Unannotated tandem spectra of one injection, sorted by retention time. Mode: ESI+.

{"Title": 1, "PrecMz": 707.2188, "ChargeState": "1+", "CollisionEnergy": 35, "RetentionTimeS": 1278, "mz_array": [678.4078, 671.1230, 652.9112, 637.1096, 624.6185, 599.5568, 598.4413, 578.1987, 555.4725, 543.8760, 365.1041], "intensity_array": [6, 17, 11, 16, 7, 23, 28, 10, 7, 27, 100]}

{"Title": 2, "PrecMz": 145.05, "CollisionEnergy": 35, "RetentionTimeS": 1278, "mz_array": [126.9067, 98.8967], "intensity_array": [100, 17]}

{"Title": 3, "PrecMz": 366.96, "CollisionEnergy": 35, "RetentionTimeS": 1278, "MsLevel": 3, "mz_array": [349.0398, 336.9453, 331.1634, 319.0365, 313.3005, 306.1983, 300.9989, 281.2538, 276.9304], "intensity_array": [100, 16, 16, 16, 4, 10, 7, 12, 6]}

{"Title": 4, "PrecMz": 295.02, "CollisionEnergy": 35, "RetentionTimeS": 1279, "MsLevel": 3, "mz_array": [277.0688, 265.0640], "intensity_array": [100, 20]}

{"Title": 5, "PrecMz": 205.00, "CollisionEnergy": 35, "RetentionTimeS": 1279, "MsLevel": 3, "mz_array": [187.0167, 177.0884, 169.0170, 163.1110, 148.9738, 144.7970, 137.0201, 119.1886], "intensity_array": [100, 93, 14, 29, 20, 17, 9, 9]}

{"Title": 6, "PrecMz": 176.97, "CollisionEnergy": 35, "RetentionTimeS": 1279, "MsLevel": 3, "mz_array": [158.9766, 149.0296, 147.9901, 132.6977], "intensity_array": [57, 100, 9, 12]}

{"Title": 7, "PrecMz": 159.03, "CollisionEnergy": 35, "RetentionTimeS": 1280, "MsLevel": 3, "mz_array": [141.0738, 84.8751], "intensity_array": [8, 100]}

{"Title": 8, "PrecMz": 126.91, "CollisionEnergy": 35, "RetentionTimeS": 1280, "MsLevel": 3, "mz_array": [98.8849, 70.8218], "intensity_array": [100, 5]}

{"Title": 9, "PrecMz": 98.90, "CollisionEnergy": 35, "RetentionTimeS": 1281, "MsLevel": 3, "mz_array": [80.8224, 71.0484, 66.4800], "intensity_array": [31, 100, 72]}

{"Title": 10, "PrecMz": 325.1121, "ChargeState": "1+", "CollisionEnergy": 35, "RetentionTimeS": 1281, "mz_array": [307.0343, 288.8429, 270.9917, 269.1623, 268.1531, 258.7452, 252.8573, 246.9990, 240.7415, 229.1253, 216.9313, 162.8641, 144.9464], "intensity_array": [34, 100, 22, 41, 90, 22, 6, 6, 7, 4, 4, 15, 9]}

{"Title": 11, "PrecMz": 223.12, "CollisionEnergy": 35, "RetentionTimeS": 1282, "mz_array": [207.0949, 204.9922, 202.7589, 195.0891, 187.0351, 179.1040, 176.9367, 163.0188, 156.9109, 151.0045, 97.0042], "intensity_array": [4, 100, 5, 18, 20, 5, 50, 23, 5, 4, 7]}

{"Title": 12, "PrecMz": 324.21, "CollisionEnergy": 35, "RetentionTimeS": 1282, "mz_array": [268.1506], "intensity_array": [100]}

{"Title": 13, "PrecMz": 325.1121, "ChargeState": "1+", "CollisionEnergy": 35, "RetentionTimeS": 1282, "mz_array": [308.2029, 298.3558, 296.2398, 289.9875, 289.3011, 284.6958, 272.0767, 270.1565, 269.2036, 268.3256, 260.1570, 254.0388, 236.2059, 229.2093, 200.0179, 192.1154, 163.8208, 145.9707, 127.9116, 126.9271], "intensity_array": [52, 7, 7, 70, 12, 13, 9, 16, 100, 43, 6, 11, 17, 10, 5, 4, 7, 7, 5, 10]}

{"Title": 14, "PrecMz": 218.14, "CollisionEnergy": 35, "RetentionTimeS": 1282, "mz_array": [201.0996, 199.9622, 158.9394, 143.9734, 84.9574], "intensity_array": [5, 10, 100, 4, 35]}

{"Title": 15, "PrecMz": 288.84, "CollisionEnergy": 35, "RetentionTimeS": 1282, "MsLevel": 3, "mz_array": [270.9818, 261.0312, 253.0756, 243.1949, 229.0391, 225.2687, 222.8434, 210.9140, 207.3642, 203.3322, 200.8654, 193.0147, 180.9606, 170.8094, 148.9943, 144.5187, 108.9038, 84.9866], "intensity_array": [100, 19, 37, 5, 18, 6, 4, 15, 6, 9, 8, 12, 5, 5, 19, 6, 7, 9]}

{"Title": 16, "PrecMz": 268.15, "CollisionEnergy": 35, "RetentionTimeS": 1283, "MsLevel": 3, "mz_array": [252.1587, 212.0712], "intensity_array": [9, 100]}

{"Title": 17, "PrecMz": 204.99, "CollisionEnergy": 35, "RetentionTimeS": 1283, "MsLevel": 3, "mz_array": [199.8239, 187.0388, 176.9417, 175.0954, 168.9943, 162.9334, 159.1894, 158.5258, 150.9735, 149.1118, 144.9534, 136.6872, 134.8664, 122.9457, 111.0635], "intensity_array": [15, 100, 97, 12, 41, 7, 24, 5, 6, 31, 4, 4, 9, 4, 10]}

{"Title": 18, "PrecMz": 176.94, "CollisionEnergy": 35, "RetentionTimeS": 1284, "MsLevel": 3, "mz_array": [159.0843, 149.0433, 140.8388, 120.9259], "intensity_array": [90, 100, 69, 28]}

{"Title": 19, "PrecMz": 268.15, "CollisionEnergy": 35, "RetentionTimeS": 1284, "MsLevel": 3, "mz_array": [252.2065, 212.1268], "intensity_array": [7, 100]}

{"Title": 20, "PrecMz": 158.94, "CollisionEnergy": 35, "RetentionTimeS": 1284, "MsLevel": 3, "mz_array": [84.8479], "intensity_array": [100]}

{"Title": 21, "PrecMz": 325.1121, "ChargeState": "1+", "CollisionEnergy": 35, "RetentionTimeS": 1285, "mz_array": [306.9955, 288.8894, 271.0215, 269.1511, 268.1917, 253.0365, 240.8523, 162.8763, 144.8524], "intensity_array": [29, 100, 26, 31, 37, 5, 7, 12, 5]}

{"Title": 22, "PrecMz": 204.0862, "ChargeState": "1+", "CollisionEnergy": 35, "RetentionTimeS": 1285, "mz_array": [187.0936, 186.0218, 167.9198, 162.9243, 161.9985, 155.9695, 150.0367, 144.9721, 143.9446, 138.0221, 126.8868, 125.9303, 113.9361, 95.8599, 83.9396], "intensity_array": [9, 69, 100, 5, 5, 24, 6, 12, 62, 21, 11, 39, 60, 13, 4]}

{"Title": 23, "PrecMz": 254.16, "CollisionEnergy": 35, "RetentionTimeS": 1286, "mz_array": [237.0972, 220.2357, 212.2101, 195.0583, 194.0886], "intensity_array": [51, 5, 5, 100, 63]}

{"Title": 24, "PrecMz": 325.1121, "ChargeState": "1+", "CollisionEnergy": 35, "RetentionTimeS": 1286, "mz_array": [308.2112, 297.3666, 294.9602, 291.0101, 290.0051, 271.9412, 270.2948, 269.2304, 268.3382, 260.2540, 215.0005, 164.1602, 135.9693], "intensity_array": [45, 4, 4, 11, 80, 12, 17, 100, 39, 5, 5, 10, 5]}

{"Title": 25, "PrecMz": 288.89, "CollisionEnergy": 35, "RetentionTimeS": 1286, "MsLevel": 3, "mz_array": [271.1747, 270.4840, 258.8048, 253.1087, 247.1768, 243.2781, 241.4594, 234.9889, 229.1541, 224.9893, 223.1587, 205.0179, 202.8904, 201.2974, 186.9331, 163.3664, 161.0545, 144.9082, 127.0576], "intensity_array": [100, 59, 25, 38, 21, 45, 13, 8, 87, 14, 17, 11, 41, 9, 22, 25, 12, 17, 8]}

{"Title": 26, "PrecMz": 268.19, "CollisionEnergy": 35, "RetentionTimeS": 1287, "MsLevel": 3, "mz_array": [213.1487, 212.0536, 145.7861, 136.0957], "intensity_array": [5, 100, 5, 6]}

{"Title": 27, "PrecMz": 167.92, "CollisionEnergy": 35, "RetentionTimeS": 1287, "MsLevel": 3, "mz_array": [150.0065, 140.0272, 138.0919, 126.9533, 126.0397, 123.8809, 121.9826, 109.9587, 98.0502], "intensity_array": [59, 27, 20, 30, 100, 4, 19, 76, 5]}

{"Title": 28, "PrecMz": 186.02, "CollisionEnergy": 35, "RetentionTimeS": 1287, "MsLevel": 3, "mz_array": [167.9309, 157.8779, 156.0508, 145.1287, 144.0381, 126.9367, 125.8953], "intensity_array": [100, 6, 48, 4, 24, 5, 61]}

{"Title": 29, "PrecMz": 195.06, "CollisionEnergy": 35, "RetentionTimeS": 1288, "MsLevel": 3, "mz_array": [167.1154, 125.0112, 97.8824], "intensity_array": [100, 14, 10]}

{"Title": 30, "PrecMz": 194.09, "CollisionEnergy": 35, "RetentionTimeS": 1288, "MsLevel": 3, "mz_array": [166.0772, 149.0544, 96.9611], "intensity_array": [100, 4, 12]}

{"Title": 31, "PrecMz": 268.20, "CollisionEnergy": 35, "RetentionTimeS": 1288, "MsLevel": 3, "mz_array": [252.1781, 212.1076], "intensity_array": [7, 100]}

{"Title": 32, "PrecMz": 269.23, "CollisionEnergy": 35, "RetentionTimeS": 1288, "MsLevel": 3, "mz_array": [213.9229, 213.1626, 211.7417], "intensity_array": [13, 100, 4]}

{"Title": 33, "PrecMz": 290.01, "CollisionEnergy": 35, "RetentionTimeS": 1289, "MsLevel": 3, "mz_array": [272.0203], "intensity_array": [100]}

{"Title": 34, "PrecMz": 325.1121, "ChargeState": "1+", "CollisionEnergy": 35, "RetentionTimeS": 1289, "mz_array": [307.0481, 288.9088, 271.1013, 269.2633, 268.1689, 258.8600, 252.9420, 247.0311, 229.1183, 162.8755, 144.9679], "intensity_array": [24, 94, 23, 42, 100, 13, 6, 4, 5, 16, 8]}

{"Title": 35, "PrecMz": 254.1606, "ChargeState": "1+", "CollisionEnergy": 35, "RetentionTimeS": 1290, "mz_array": [237.1322, 220.1637, 212.2234, 195.0818, 194.0769], "intensity_array": [51, 5, 5, 100, 67]}

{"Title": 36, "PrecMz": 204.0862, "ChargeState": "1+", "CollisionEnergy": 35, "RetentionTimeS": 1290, "mz_array": [187.0516, 186.0335, 167.9597, 162.0999, 156.0287, 150.0094, 144.8983, 143.9021, 137.9788, 127.0033, 125.9644, 113.9949, 96.9056, 95.9207, 85.0444, 84.0116], "intensity_array": [11, 55, 100, 5, 23, 7, 14, 49, 30, 7, 41, 63, 4, 15, 5, 7]}

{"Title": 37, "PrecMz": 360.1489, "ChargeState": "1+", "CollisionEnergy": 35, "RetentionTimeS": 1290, "mz_array": [342.9210, 342.2697, 324.9633, 324.1596, 306.2466, 288.9578, 288.3180, 179.8931, 163.0267], "intensity_array": [86, 40, 100, 21, 5, 10, 5, 4, 6]}

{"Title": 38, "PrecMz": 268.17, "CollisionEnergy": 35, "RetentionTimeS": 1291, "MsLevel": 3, "mz_array": [212.0756, 156.1858], "intensity_array": [100, 4]}

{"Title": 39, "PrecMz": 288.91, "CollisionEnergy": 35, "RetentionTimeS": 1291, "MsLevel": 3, "mz_array": [270.8987, 259.0676, 252.9366, 241.1345, 229.1655, 225.0324, 223.2233, 213.1910, 201.1040, 181.0639, 164.5266, 153.0808, 145.1238, 139.1390, 128.9291, 116.8992], "intensity_array": [100, 15, 34, 9, 20, 15, 8, 8, 6, 4, 14, 12, 8, 5, 7, 7]}

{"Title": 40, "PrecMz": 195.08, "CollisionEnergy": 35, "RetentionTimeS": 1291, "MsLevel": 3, "mz_array": [167.1144, 125.0493, 97.9251], "intensity_array": [100, 16, 11]}

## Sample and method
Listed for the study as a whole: food metagenome, blank sample
MS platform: LTQ-FT (Thermo Fisher Scientific)
Sample: organism: food metagenome; food: Lactic acid bacteria beverages
Data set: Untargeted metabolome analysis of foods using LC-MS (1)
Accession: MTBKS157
